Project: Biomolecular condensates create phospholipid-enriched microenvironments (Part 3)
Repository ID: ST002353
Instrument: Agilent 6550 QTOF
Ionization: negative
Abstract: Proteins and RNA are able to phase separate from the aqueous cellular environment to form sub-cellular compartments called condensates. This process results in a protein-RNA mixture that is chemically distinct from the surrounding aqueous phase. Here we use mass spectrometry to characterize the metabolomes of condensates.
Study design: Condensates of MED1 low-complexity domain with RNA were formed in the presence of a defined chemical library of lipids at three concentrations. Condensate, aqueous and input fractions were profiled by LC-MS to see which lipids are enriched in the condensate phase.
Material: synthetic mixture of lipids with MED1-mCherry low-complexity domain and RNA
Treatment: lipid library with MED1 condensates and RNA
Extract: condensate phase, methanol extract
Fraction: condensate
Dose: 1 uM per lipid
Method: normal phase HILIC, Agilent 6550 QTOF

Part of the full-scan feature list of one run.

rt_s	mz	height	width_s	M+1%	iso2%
601	186.974	3.3e4	36	-	-
601	174.041	3.0e4	16	-	-
601	154.948	2.7e4	15	-	-
601	61.988	2.1e4	13	-	-
602	365.063	3.0e4	13	-	-
602	293.891	2.4e4	9	-	-
602	241.217	2.2e4	14	-	-
602	190.032	2.0e4	6	-	-
602	351.221	2.0e4	11	-	-
602	274.076	1.8e4	12	-	-
603	234.158	2.9e4	41	-	-
603	252.015	2.9e4	16	-	-
603	161.021	2.3e4	17	-	-
603	294.890	2.1e4	7	-	-
603	199.171	2.0e4	12	-	-
603	405.158	2.0e4	9	-	-
603	247.940	1.7e4	6	-	-
604	373.010	2.4e4	13	-	-
604	141.017	2.1e4	13	-	-
605	379.252	2.1e4	12	-	-
607	800.430	2.7e4	5	-	-
608	615.117	2.6e4	5	-	-
609	333.039	4.5e4	29	-	-
609	352.051	2.8e4	6	-	-
610	391.053	4.3e4	18	-	-
613	418.964	2.7e4	5	-	-
618	156.023	4.4e4	5	-	-
623	418.963	3.0e4	6	-	-
625	117.019	4.0e4	7	-	-
625	392.010	3.8e4	5	-	-
625	241.145	3.7e4	5	-	-
625	262.069	3.7e4	4	-	-
625	261.073	3.7e4	6	-	-
625	130.944	3.6e4	4	-	-
625	343.996	3.5e4	6	-	-
625	335.046	3.5e4	5	-	-
626	145.540	4.1e4	26	-	-
630	935.186	3.6e4	5	-	-
660	313.065	4.6e4	162	-	-
661	322.877	4.4e4	13	-	-
661	242.904	4.0e4	16	-	-
661	424.854	3.2e4	17	-	-
661	264.907	2.8e4	18	-	-
661	382.843	2.0e4	4	-	-
662	174.953	4.4e4	104	-	-
662	318.885	3.7e4	15	-	-
662	564.794	2.8e4	11	-	-
662	226.944	2.2e4	15	-	-
663	244.954	3.0e4	12	-	-
664	182.938	1.9e4	6	-	-
665	141.067	3.6e4	9	-	-
665	156.998	3.5e4	58	-	-
665	185.057	2.6e4	7	-	-
665	484.822	2.5e4	14	-	-
665	260.914	2.3e4	8	-	-
665	426.850	2.2e4	8	-	-
667	185.082	2.1e4	14	-	-
667	422.859	2.0e4	8	-	-
668	96.976	3.3e4	59	-	-
669	482.825	3.8e4	20	-	-
669	285.914	3.5e4	24	-	-
669	480.829	2.9e4	18	-	-
670	1034.991	3.8e4	90	-	-
671	234.158	2.3e4	10	-	-
672	344.882	4.0e4	26	-	-
673	283.918	3.5e4	25	-	-
674	224.948	2.7e4	22	-	-
675	282.919	4.6e4	30	-	-
675	175.073	3.3e4	6	-	-
675	144.991	2.6e4	14	-	-
675	236.916	2.3e4	12	-	-
677	117.019	4.1e4	223	-	-
677	141.017	2.7e4	47	-	-
682	85.008	2.4e4	11	-	-
683	61.988	2.2e4	10	-	-
685	417.064	3.1e4	46	-	-
685	561.032	2.5e4	12	-	-
686	222.952	2.8e4	20	-	-
688	144.990	2.6e4	13	-	-
696	142.979	4.3e4	60	-	-
697	203.946	4.2e4	63	-	-
700	919.227	2.8e4	49	-	-
700	123.043	2.8e4	17	-	-
705	200.950	3.6e4	74	-	-
706	428.169	4.2e4	7	-	-
713	340.001	2.6e4	18	-	-
714	130.944	2.7e4	19	-	-
720	123.044	2.8e4	36	-	-
724	115.921	4.0e4	126	-	-
741	405.024	2.7e4	37	-	-
750	123.043	2.7e4	21	-	-
754	310.174	2.8e4	35	-	-
754	405.024	2.7e4	19	-	-
757	261.073	3.1e4	207	-	-
761	289.523	2.5e4	11	-	-
774	405.024	2.7e4	15	-	-
779	123.044	2.5e4	6	-	-
790	193.087	3.1e4	319	-	-
792	352.052	3.3e4	211	-	-
796	370.062	2.8e4	97	-	-
819	289.476	3.0e4	5	-	-
852	392.011	2.7e4	18	-	-
857	370.062	2.7e4	17	-	-
888	340.001	4.4e4	270	-	-
903	117.019	2.9e4	33	-	-
904	595.019	2.7e4	9	-	-
915	352.052	2.6e4	23	-	-
919	123.043	2.7e4	10	-	-
923	595.019	2.5e4	9	-	-
930	261.073	2.8e4	17	-	-
932	316.044	3.9e4	222	-	-
935	484.879	2.6e4	10	-	-
941	487.050	3.3e4	141	-	-
941	138.987	2.9e4	20	-	-
941	595.019	2.7e4	15	-	-
954	288.950	4.3e4	261	-	-
954	607.132	3.3e4	137	-	-
954	595.019	2.5e4	7	-	-
985	484.879	3.1e4	55	-	-
988	379.909	2.7e4	35	-	-
1007	272.937	3.4e4	89	-	-
1020	261.073	3.2e4	32	-	-
1021	145.540	2.2e4	18	-	-
1022	123.044	3.1e4	36	-	-
1027	215.068	1.9e4	15	-	-
1030	364.929	1.2e4	30	-	-
1032	405.159	3.4e4	23	-	-
1032	241.109	2.0e4	9	-	-
1032	170.083	1.8e4	17	-	-
1032	419.173	1.3e4	23	-	-
1033	340.001	2.9e4	27	-	-
1033	257.139	1.1e4	28	-	-
1033	174.041	1.0e4	10	-	-
1033	279.196	1.0e4	55	-	-
1034	453.998	2.3e4	18	26	-
1034	326.030	7.9e3	16	-	-
1034	234.005	6.6e3	12	-	-
1035	227.092	1.2e4	17	-	-
1035	231.175	1.0e4	25	-	-
1035	379.251	6.6e3	22	-	-
1035	302.929	5.8e3	16	-	-
1036	116.928	3.3e4	25	-	-
1036	127.076	2.9e4	20	-	-
1036	325.169	1.5e4	20	-	-
1036	311.176	1.4e4	25	-	-
1036	468.014	1.1e4	12	-	-
1036	295.156	1.0e4	35	-	-
1036	417.072	1.0e4	15	-	-
1036	284.268	7.9e3	31	-	-
1036	418.032	7.7e3	28	-	-
1036	508.053	6.6e3	12	-	-
1036	389.164	6.6e3	14	-	-
1036	295.183	6.5e3	19	-	-
1036	211.097	5.7e3	15	-	-
1036	183.033	5.7e3	10	-	-
1037	210.932	2.5e4	15	-	-
1037	120.976	8.1e3	33	-	-
1037	130.995	8.0e3	30	-	-
1037	327.181	7.2e3	16	-	-
1037	308.192	6.5e3	31	-	-
1037	182.986	6.5e3	18	-	-
1037	332.000	5.8e3	4	-	-
1037	414.884	5.7e3	14	-	-
1037	224.948	5.6e3	7	-	-
1037	255.123	5.4e3	10	-	-
1037	154.063	5.4e3	13	-	-
1037	281.070	5.4e3	12	-	-
1037	271.940	5.3e3	8	-	-
1038	168.989	1.5e4	35	-	-
1038	100.934	9.4e3	44	-	-
1038	339.182	8.9e3	46	-	-
1038	265.180	7.8e3	38	-	-
1038	129.019	7.7e3	17	-	-
1038	34.968	6.4e3	12	-	-
1038	236.106	6.3e3	14	-	-
1038	214.968	6.1e3	16	-	-
1038	253.108	5.9e3	6	-	-
1038	235.005	5.2e3	12	-	-
1038	234.979	5.0e3	10	-	-
1039	310.902	3.2e4	34	-	-
1039	73.029	1.5e4	20	-	-
1039	222.957	1.3e4	9	-	-
1039	209.934	7.9e3	10	-	-
1039	396.870	5.3e3	14	-	-
1039	199.009	5.0e3	6	-	-
1039	324.921	4.9e3	13	-	-
1039	115.004	4.8e3	6	-	-
1040	467.140	3.4e4	16	30	17
1040	288.909	1.1e4	15	-	-
1040	293.891	9.1e3	23	-	-
1040	186.085	8.1e3	24	-	-
1040	72.993	7.3e3	19	-	-
1040	312.900	7.0e3	15	-	-
1040	233.980	6.5e3	22	-	-
1040	197.958	5.1e3	7	-	-
1040	247.998	4.7e3	10	-	-
1040	371.868	4.7e3	7	-	-
1040	252.096	4.6e3	11	-	-
1041	103.004	4.4e4	18	-	-
1041	497.151	3.5e4	18	29	15
